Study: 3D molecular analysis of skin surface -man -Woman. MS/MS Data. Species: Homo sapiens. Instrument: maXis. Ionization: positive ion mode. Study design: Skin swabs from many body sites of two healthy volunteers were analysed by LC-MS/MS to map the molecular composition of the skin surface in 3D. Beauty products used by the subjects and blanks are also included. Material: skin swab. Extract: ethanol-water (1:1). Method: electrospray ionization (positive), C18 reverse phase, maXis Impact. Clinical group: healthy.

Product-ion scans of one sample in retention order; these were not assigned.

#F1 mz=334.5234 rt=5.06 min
266.045:999 316.290:980 229.052:886 263.003:886 146.031:829 240.995:773 189.039:754 197.983:754 314.191:754 286.902:678 332.303:678 281.819:660 317.281:603 277.020:565 284.887:528 275.152:415 238.027:339 332.184:302

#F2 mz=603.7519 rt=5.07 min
235.794:999 243.155:984 254.135:908 414.015:908 177.113:818 169.088:787 362.958:787 593.292:757 265.156:742 331.665:726 222.143:681 249.035:666 133.082:636 245.145:636 591.960:620 600.008:620 184.945:606 345.044:606

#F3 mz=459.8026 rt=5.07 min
230.244:999 144.078:446 300.964:374 396.906:359 176.983:352 231.261:338 171.099:316 265.156:316 457.201:316 365.784:302 319.187:295 307.900:288 383.442:288 397.076:280 457.310:273 153.103:266 266.022:266 290.126:266

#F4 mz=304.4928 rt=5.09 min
286.271:999 268.286:360 230.243:325 221.041:308 278.927:279 154.878:267 250.246:267 256.258:267 269.100:256 238.251:226 124.104:221 269.264:209 191.060:203 245.912:203 268.275:198 112.918:192 112.990:192 140.037:163

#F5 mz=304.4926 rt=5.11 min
268.262:999 286.274:403 226.098:375 238.268:337 251.235:326 250.253:304 200.962:282 209.049:265 285.186:265 288.282:259 270.273:254 188.990:243 244.999:237 271.272:232 223.004:226 289.056:215 122.080:204 256.264:204

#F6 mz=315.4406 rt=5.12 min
171.095:999 274.058:981 172.985:859 133.061:789 275.129:789 149.056:772 281.168:772 284.148:754 310.674:719 260.251:684 313.081:666 279.200:631 227.198:596 255.113:596 280.261:544 221.035:508 313.194:473 207.954:438

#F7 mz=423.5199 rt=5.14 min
421.195:999 349.055:774 222.897:718 378.127:633 421.245:619 336.925:591 201.925:577 310.268:563 329.863:535 421.281:521 114.061:507 157.894:507 228.910:507 339.223:493 296.134:479 290.102:450 329.961:380 299.175:366

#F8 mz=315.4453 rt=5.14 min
179.171:999 241.966:999 196.974:924 227.249:829 243.041:829 309.151:716 280.265:679 171.104:660 272.207:622 256.035:566 313.204:547 254.246:528 313.039:528 214.981:453 182.160:377 238.226:358

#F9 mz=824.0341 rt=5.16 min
234.151:999 190.118:881 652.362:846 106.025:830 417.215:830 625.857:796 744.142:796 665.205:762 322.927:728 796.375:728 449.401:711 133.091:694 804.819:677 822.474:677 602.707:660 616.614:660 695.930:660 282.217:643

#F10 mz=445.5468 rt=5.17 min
171.133:999 360.983:723 404.213:689 442.758:666 88.113:540 161.067:528 235.153:517 394.713:505 383.988:482 96.125:471 209.152:471 443.248:471 111.042:459 385.928:459 408.987:448 285.246:414 121.036:402 274.107:402

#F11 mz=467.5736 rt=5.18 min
140.082:999 442.139:999 332.975:937 276.163:905 304.905:858 171.140:827 304.186:827 369.152:827 431.709:780 375.849:750 267.153:656 373.119:656 199.124:640 221.130:640 465.830:640 201.114:625 305.214:625 352.281:625

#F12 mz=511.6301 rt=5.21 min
275.060:999 509.670:962 191.107:944 172.147:925 423.313:870 184.069:832 430.978:796 509.355:796 508.790:777 477.178:759 309.127:740 452.228:740 509.266:740 476.249:722 371.303:685 493.328:685 324.083:666 422.810:666

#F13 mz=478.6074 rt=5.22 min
359.209:999 475.297:980 242.056:905 327.163:886 335.397:829 171.135:735 463.295:735 297.142:716 415.227:716 447.169:716 461.250:716 192.041:698 441.223:679 200.035:641 216.223:641 418.424:641 233.071:603 289.178:603

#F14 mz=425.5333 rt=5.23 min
423.238:999 279.240:376 368.258:376 215.069:357 298.131:357 351.296:350 240.110:344 270.977:344 348.060:318 133.082:298 230.083:298 99.042:285 238.110:279 325.940:279 142.074:272 227.057:272 166.899:253 234.154:253

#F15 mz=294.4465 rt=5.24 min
160.131:999 221.033:381 277.183:333 135.116:285 163.154:268 142.126:226 236.966:226 153.022:220 279.200:220 235.059:214 255.046:214 292.163:214 292.227:208 212.971:196 238.082:196 257.240:196 248.894:184 238.795:172

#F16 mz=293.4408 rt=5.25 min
160.132:999 161.132:170 291.224:142 243.081:129 185.134:122 247.124:122 275.103:122 233.089:119 276.894:117 142.119:114 234.995:114 251.119:114 291.191:109 273.219:107 274.945:107 159.804:104 219.220:99 249.142:99

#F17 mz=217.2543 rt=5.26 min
193.005:999 129.053:740 174.990:537

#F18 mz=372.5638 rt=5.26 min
313.210:999 254.244:682 314.216:412 217.195:389 299.282:389 254.268:365 307.226:365 315.215:349 177.057:309 107.087:301 277.110:301 253.210:293 335.229:285 245.036:278 314.152:278 233.953:270 369.155:254 370.345:246

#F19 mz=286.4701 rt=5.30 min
268.261:999 238.252:195 250.261:157 239.203:143 238.284:135 245.001:135 97.926:126 250.925:117 111.078:115 110.015:112 251.258:112 215.045:103 144.099:97 227.011:89 256.716:86 244.933:83 255.246:83 194.227:77

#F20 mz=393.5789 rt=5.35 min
268.262:999 290.250:734 126.050:609 222.143:417 335.305:410 376.268:404 97.103:377 244.003:377 332.067:364 104.997:331 186.927:311 291.248:298 149.024:284 305.140:284 391.251:284 110.071:278 193.194:278 334.235:278

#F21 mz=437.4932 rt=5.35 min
288.866:999 207.140:942 383.040:922 419.697:884 435.298:845 422.289:807 93.985:788 209.117:769 375.265:769 344.903:749 373.275:749 435.277:749 435.494:711 157.868:692 371.225:692 149.024:653 246.995:596 390.238:596

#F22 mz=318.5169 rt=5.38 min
316.315:999 282.278:812 300.289:579 299.302:542 109.103:532 273.284:523 301.309:523 272.032:486 245.138:429 283.282:429 316.168:429 252.267:411 265.243:411 197.043:392 259.039:345 304.915:345 187.012:336 316.222:327

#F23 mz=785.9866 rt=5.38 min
437.192:999 438.202:329 240.892:240 652.198:240 458.190:226 97.065:204 376.909:204 393.298:200 595.299:195 268.265:182 622.838:182 480.978:178 759.424:173 242.101:169 436.907:169 769.364:169 326.924:164 335.290:164

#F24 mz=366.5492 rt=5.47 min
266.215:999 335.173:722 286.274:674 201.164:565 136.958:517 224.905:517 130.050:481 179.969:481 211.060:481 278.099:481 354.239:481 364.151:445 316.157:433 341.217:433 299.277:421 290.178:397 364.315:397 186.125:373

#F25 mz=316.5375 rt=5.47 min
161.132:999 177.120:965 228.094:965 267.841:847 314.324:813 263.143:796 118.141:779 289.149:762 254.927:694 227.056:677 293.019:677 301.223:660 215.094:643 272.977:626 100.075:593 269.184:593 152.117:576 135.007:474

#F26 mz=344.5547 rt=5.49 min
308.292:999 278.284:428 239.805:308 293.095:278 326.306:259 253.999:244 157.997:239 254.999:234 177.016:229 210.871:219 279.270:219 309.298:219 326.213:219 342.201:209 266.224:199 276.270:194 288.265:194 305.169:189

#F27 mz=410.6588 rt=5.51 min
213.130:999 266.206:963 328.827:874 371.241:874 391.202:821 136.175:803 263.138:785 317.245:731 340.344:731 235.111:696 334.133:696 348.318:696 241.149:678 110.106:660 128.061:660 185.156:660 227.057:642 377.380:642

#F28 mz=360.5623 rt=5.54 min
171.104:999 232.127:979 255.228:940 358.309:940 300.152:921 119.094:901 135.081:882 125.126:862 301.218:823 270.037:783 305.161:783 115.034:764 228.164:744 301.066:725 107.050:705 125.143:255

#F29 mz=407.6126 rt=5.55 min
349.183:999 405.219:715 396.210:526 405.248:473 233.128:463 347.138:463 387.236:442 324.220:431 376.332:421 264.945:410 388.251:410 223.090:400 353.083:379 155.062:347 289.061:347 346.993:337 364.999:315 91.054:305

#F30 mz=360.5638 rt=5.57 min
201.155:999 204.086:940 210.921:940 213.184:920 296.060:862 129.052:764 301.967:744 284.938:646 358.869:627 343.236:548 202.866:529 217.138:333
